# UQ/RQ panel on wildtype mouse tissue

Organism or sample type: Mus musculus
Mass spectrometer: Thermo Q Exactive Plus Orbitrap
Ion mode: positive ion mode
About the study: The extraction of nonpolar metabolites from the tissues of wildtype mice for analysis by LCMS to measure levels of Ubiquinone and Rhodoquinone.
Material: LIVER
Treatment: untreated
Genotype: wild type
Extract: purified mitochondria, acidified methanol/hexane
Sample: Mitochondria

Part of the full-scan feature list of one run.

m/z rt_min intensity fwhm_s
952.847 7.02 2.8e4 7
881.652 7.04 2.0e4 9
868.705 7.07 2.7e4 2
727.461 7.07 2.2e4 79
906.773 7.07 2.2e4 6
805.706 7.07 2.0e4 6
941.693 7.08 3.2e4 25
885.690 7.08 3.0e4 19
915.678 7.08 2.3e4 47
944.711 7.08 2.3e4 24
945.728 7.08 2.1e4 14
810.569 7.09 2.3e4 7
926.809 7.10 3.0e4 6
726.456 7.10 2.0e4 27
787.617 7.10 2.0e4 20
638.603 7.13 3.0e4 9
936.714 7.13 2.5e4 21
908.683 7.13 2.1e4 18
909.704 7.14 7.9e4 15
867.730 7.14 5.3e4 6
907.664 7.14 3.5e4 15
889.823 7.14 1.9e4 6
888.808 7.15 3.2e4 9
862.785 7.16 3.5e4 8
811.567 7.16 2.0e4 11
925.698 7.17 2.2e4 7
685.435 7.18 7.2e4 22
884.705 7.18 4.4e4 9
871.728 7.18 2.2e4 18
942.700 7.18 1.9e4 28
810.561 7.19 2.1e4 6
710.511 7.21 2.3e4 56
883.688 7.25 3.9e4 6
810.575 7.25 2.3e4 6
626.667 7.27 3.3e4 27
601.473 7.27 1.8e4 14
945.720 7.32 2.7e4 15
885.686 7.32 2.5e4 17
871.718 7.32 2.3e4 6
792.594 7.32 2.0e4 4
938.735 7.32 1.8e4 17
910.686 7.33 2.5e4 5
949.762 7.37 5.0e4 12
965.720 7.37 3.2e4 12
928.853 7.37 3.2e4 6
677.473 7.37 2.4e4 12
903.828 7.38 7.9e4 9
933.806 7.38 6.8e4 6
926.747 7.38 2.4e4 13
930.864 7.38 2.1e4 7
909.805 7.39 6.0e4 6
702.536 7.39 2.0e4 28
660.494 7.41 2.2e4 67
944.724 7.41 2.0e4 9
967.726 7.42 3.0e4 16
767.530 7.42 2.0e4 50
925.755 7.43 6.8e4 12
904.839 7.43 5.8e4 12
939.714 7.43 5.2e4 20
910.714 7.43 2.6e4 5
638.603 7.43 2.3e4 3
605.419 7.43 2.0e4 52
677.480 7.43 2.0e4 11
753.513 7.44 1.9e4 39
652.446 7.46 2.6e4 14
651.452 7.46 2.5e4 15
900.739 7.47 4.9e4 9
941.707 7.47 4.2e4 24
966.732 7.47 3.8e4 15
940.716 7.47 3.6e4 22
767.534 7.48 1.9e4 7
942.708 7.51 2.3e4 26
661.504 7.56 2.0e4 18
850.790 7.57 6.3e4 9
913.709 7.57 3.4e4 41
915.690 7.58 2.9e4 50
868.703 7.58 2.1e4 16
788.624 7.62 1.9e4 54
944.716 7.63 2.1e4 23
935.702 7.65 3.3e4 43
914.720 7.65 2.0e4 22
810.564 7.67 2.6e4 24
615.572 7.68 6.2e4 6
910.693 7.68 3.5e4 32
868.696 7.68 2.8e4 28
865.670 7.68 2.2e4 52
669.625 7.69 3.4e4 76
638.602 7.70 3.8e4 8
696.652 7.72 6.1e4 36
685.435 7.73 6.8e4 44
835.585 7.73 1.9e4 6
879.611 7.77 2.4e4 12
938.735 7.77 2.1e4 15
758.573 7.77 1.9e4 43
667.642 7.78 2.0e4 24
726.455 7.79 2.2e4 30
918.688 7.79 1.9e4 5
909.688 7.81 6.4e4 32
911.709 7.81 6.3e4 44
908.691 7.81 2.5e4 14
934.694 7.81 2.0e4 28
942.704 7.81 1.9e4 19
889.669 7.81 1.9e4 20
841.673 7.81 1.8e4 4
810.578 7.83 2.7e4 16
682.485 7.85 1.9e4 26
615.572 7.86 6.7e4 5
885.696 7.86 3.1e4 27
806.570 7.86 2.2e4 24
886.711 7.89 2.1e4 16
792.579 7.89 1.9e4 30
638.614 7.90 3.5e4 10
787.622 7.90 2.3e4 41
879.614 7.90 2.0e4 6
906.868 7.91 2.4e4 12
731.484 7.92 2.1e4 20
870.712 7.96 2.7e4 22
944.716 7.96 2.6e4 21
884.684 7.96 2.6e4 22
908.678 7.97 1.9e4 18
927.713 7.99 1.8e4 4
913.704 8.01 2.8e4 5
751.519 8.02 1.8e4 10
761.600 8.02 2.0e4 43
788.631 8.03 2.1e4 7
899.749 8.03 1.9e4 1
933.683 8.03 2.0e4 2
835.580 8.04 2.1e4 14
810.578 8.04 2.5e4 6
644.498 8.05 4.5e4 211
871.726 8.05 2.6e4 10
884.684 8.05 2.4e4 3
889.659 8.05 2.0e4 1
727.464 8.05 1.8e4 2
610.614 8.05 5.2e4 90
702.537 8.05 2.0e4 2
751.531 8.05 1.9e4 3
952.788 8.05 1.9e4 1
615.574 8.06 6.5e4 2
748.550 8.06 1.8e4 51
870.719 8.06 3.1e4 16
899.750 8.06 1.8e4 1
927.730 8.06 1.8e4 7
937.701 8.07 2.1e4 1
635.459 8.07 2.8e4 1
615.587 8.07 6.9e4 3
788.620 8.07 1.9e4 1
910.676 8.08 2.7e4 5
732.558 8.08 2.0e4 20
615.574 8.08 6.1e4 1
710.512 8.09 2.1e4 15
936.842 8.09 2.3e4 1
939.714 8.09 2.0e4 2
811.580 8.09 1.9e4 9
892.685 8.09 2.9e4 77
899.738 8.09 2.1e4 1
942.712 8.09 1.9e4 2
788.635 8.10 1.9e4 2
883.673 8.10 3.3e4 31
912.708 8.10 3.0e4 8
658.511 8.10 2.5e4 72
767.529 8.10 2.3e4 35
939.721 8.10 2.2e4 3
732.557 8.10 2.2e4 25
751.523 8.10 2.1e4 3
758.574 8.10 2.0e4 13
731.484 8.10 1.9e4 14
649.444 8.10 1.8e4 7
938.724 8.10 1.8e4 14
615.587 8.10 6.5e4 5
702.534 8.10 2.0e4 5
660.494 8.11 2.2e4 12
910.261 8.11 5.0e4 13
889.673 8.11 1.9e4 7
759.577 8.11 1.9e4 3
909.695 8.12 3.7e4 4
930.860 8.12 2.8e4 9
935.841 8.12 2.8e4 7
783.723 8.13 5.8e4 10
761.606 8.13 1.9e4 1
951.785 8.13 3.7e4 11
911.258 8.13 2.2e4 12
689.527 8.13 1.9e4 18
810.579 8.13 2.7e4 3
868.698 8.13 2.7e4 10
927.764 8.13 2.0e4 3
702.419 8.13 1.9e4 2
638.605 8.13 3.4e4 2
787.627 8.13 2.4e4 19
884.681 8.13 2.3e4 10
910.696 8.13 2.1e4 4
909.681 8.14 2.8e4 5
913.712 8.14 2.7e4 6
865.671 8.14 2.6e4 29
806.573 8.14 2.1e4 5
908.680 8.14 1.9e4 2
931.861 8.14 1.9e4 9
686.545 8.15 2.2e4 48
661.504 8.15 2.2e4 41
750.521 8.16 2.6e4 79
952.785 8.16 2.7e4 13
912.715 8.16 2.6e4 2
906.843 8.16 2.3e4 2
614.489 8.16 3.2e4 148
810.575 8.16 2.7e4 3
686.442 8.16 2.5e4 2
881.635 8.16 2.2e4 3
908.675 8.16 1.9e4 3
658.508 8.17 2.5e4 2
905.859 8.17 2.5e4 1
767.530 8.17 2.1e4 23
748.553 8.17 2.0e4 9
910.791 8.18 3.6e4 4
879.619 8.18 2.0e4 1
702.523 8.19 1.9e4 2
927.774 8.19 2.4e4 2
932.870 8.19 2.1e4 12
702.414 8.19 1.8e4 10
810.582 8.20 3.0e4 12
904.844 8.20 5.0e4 11
930.863 8.20 2.0e4 3
615.573 8.21 5.7e4 1
935.844 8.21 2.0e4 2
788.632 8.21 2.2e4 12
727.459 8.21 2.1e4 23
761.585 8.22 2.0e4 5
615.586 8.22 6.2e4 2
905.836 8.22 3.2e4 5
871.729 8.22 2.3e4 3
761.605 8.22 2.2e4 1
969.734 8.22 2.2e4 17
753.513 8.22 1.9e4 10
883.660 8.22 2.9e4 5
710.513 8.22 2.1e4 25
605.534 8.22 1.8e4 8
635.463 8.23 2.8e4 15
910.789 8.23 4.2e4 2
885.695 8.23 3.1e4 14
697.655 8.23 2.5e4 45
935.705 8.23 2.3e4 4
967.737 8.23 2.1e4 6
879.614 8.23 1.9e4 4
792.577 8.23 1.8e4 2
638.616 8.23 3.0e4 20
661.511 8.23 1.8e4 2
926.770 8.24 5.4e4 12
786.622 8.24 4.2e4 73
939.710 8.24 1.9e4 1
927.762 8.24 3.0e4 3
928.753 8.24 1.9e4 10
905.835 8.24 3.0e4 4
682.485 8.24 1.9e4 3
909.790 8.24 5.8e4 5
967.733 8.24 2.3e4 5
649.445 8.24 2.1e4 5
910.814 8.25 4.1e4 1
941.710 8.25 2.1e4 1
679.483 8.25 3.4e4 208
796.528 8.25 2.0e4 3
909.818 8.26 5.8e4 2
638.604 8.26 3.0e4 1
811.586 8.26 1.8e4 2
879.620 8.27 1.9e4 1
748.554 8.27 2.0e4 12
605.419 8.27 1.9e4 4
885.684 8.27 2.5e4 11
879.608 8.27 2.1e4 1
927.770 8.27 2.1e4 2
669.420 8.27 1.9e4 5
631.550 8.28 3.2e4 55
892.688 8.28 3.2e4 48
871.721 8.28 2.1e4 2
931.684 8.28 1.9e4 8
906.867 8.29 2.7e4 17
910.791 8.29 3.2e4 3
645.507 8.29 1.8e4 16
723.509 8.30 2.6e4 58
934.880 8.30 2.1e4 50
879.615 8.30 2.0e4 2
673.532 8.30 1.9e4 7
909.683 8.30 2.9e4 3
750.516 8.30 2.1e4 2
682.491 8.30 2.1e4 2
704.519 8.30 1.9e4 39
899.753 8.32 4.3e4 16
943.714 8.32 3.5e4 45
941.708 8.32 3.3e4 15
937.710 8.32 2.9e4 21
933.693 8.32 2.9e4 46
682.491 8.32 2.0e4 1
908.683 8.32 1.9e4 4
967.722 8.32 1.9e4 5
615.586 8.33 7.3e4 6
945.727 8.33 2.1e4 11
924.758 8.33 2.0e4 5
905.652 8.33 1.9e4 6
892.680 8.33 2.3e4 1
878.834 8.35 2.1e4 6
871.729 8.35 2.0e4 5
638.605 8.36 3.5e4 1
898.754 8.36 2.7e4 1
937.721 8.37 3.0e4 2
900.756 8.37 2.4e4 9
883.772 8.38 2.7e4 8
941.714 8.38 2.8e4 1
835.578 8.38 2.0e4 7
702.415 8.40 1.9e4 8
879.623 8.40 1.8e4 2
611.619 8.40 2.5e4 130
881.643 8.40 1.9e4 3
751.524 8.41 2.1e4 13
908.687 8.41 2.1e4 9
702.534 8.41 1.9e4 11
936.701 8.41 1.9e4 2
661.498 8.41 1.9e4 1
758.575 8.41 2.2e4 21
810.582 8.41 2.6e4 3
788.629 8.42 1.9e4 1
900.770 8.42 1.9e4 1
748.561 8.42 2.2e4 2
731.485 8.42 1.9e4 5
748.545 8.43 1.9e4 2
879.611 8.45 1.8e4 3
811.575 8.45 1.9e4 1
701.409 8.46 4.4e4 17
605.532 8.46 2.1e4 11
787.610 8.46 2.1e4 2
924.744 8.46 2.1e4 1
835.587 8.46 1.9e4 5
610.631 8.47 4.9e4 2
642.513 8.47 3.0e4 182
937.717 8.47 3.1e4 3
868.704 8.47 2.4e4 1
936.709 8.47 2.0e4 5
638.615 8.47 3.4e4 8
751.529 8.47 2.1e4 2
810.581 8.48 2.6e4 3
915.685 8.48 2.5e4 2
881.641 8.48 2.1e4 1
792.575 8.48 1.9e4 8
731.478 8.48 1.9e4 2
808.603 8.49 1.9e4 17
925.750 8.50 2.1e4 5
787.475 8.50 1.8e4 4
786.609 8.50 3.6e4 50
871.724 8.50 2.2e4 10
835.582 8.50 2.5e4 12
870.717 8.50 2.3e4 8
931.684 8.50 2.3e4 1
881.642 8.50 2.1e4 1
945.723 8.50 2.0e4 3
702.529 8.50 1.9e4 1
759.575 8.50 1.9e4 4
914.737 8.50 1.9e4 2
786.502 8.52 3.9e4 14
649.444 8.52 1.9e4 5
751.522 8.52 2.0e4 2
899.747 8.53 2.6e4 7
787.476 8.53 2.0e4 2
879.608 8.53 1.9e4 2
701.408 8.53 4.4e4 40
945.730 8.53 1.9e4 2
941.705 8.53 2.8e4 5
810.580 8.53 2.7e4 3
906.846 8.53 2.6e4 2
751.531 8.53 2.0e4 4
879.621 8.54 2.3e4 2
788.637 8.54 1.8e4 4
881.635 8.55 2.2e4 3
658.511 8.55 2.6e4 91
884.681 8.56 2.4e4 6
727.460 8.56 2.0e4 6
645.506 8.56 1.9e4 4
669.422 8.56 1.9e4 18
787.611 8.56 1.9e4 1
915.692 8.56 3.0e4 17
605.421 8.56 2.0e4 13
879.607 8.56 1.8e4 2
787.478 8.57 2.5e4 3
610.630 8.57 5.1e4 2
913.720 8.57 2.4e4 1
908.687 8.57 2.1e4 13
879.612 8.58 2.0e4 2
751.525 8.58 1.9e4 8
939.713 8.59 1.8e4 2
610.616 8.60 5.4e4 16
750.521 8.60 2.7e4 42
868.697 8.60 2.6e4 27
941.700 8.60 2.6e4 2
936.712 8.60 2.1e4 10
787.501 8.61 2.2e4 3
871.731 8.61 1.8e4 1
786.505 8.62 4.3e4 3
913.714 8.62 3.3e4 31
881.642 8.62 2.5e4 5
879.616 8.62 2.2e4 1
942.710 8.62 2.1e4 18
661.504 8.62 2.1e4 12
810.581 8.62 2.7e4 3
702.536 8.62 2.0e4 2
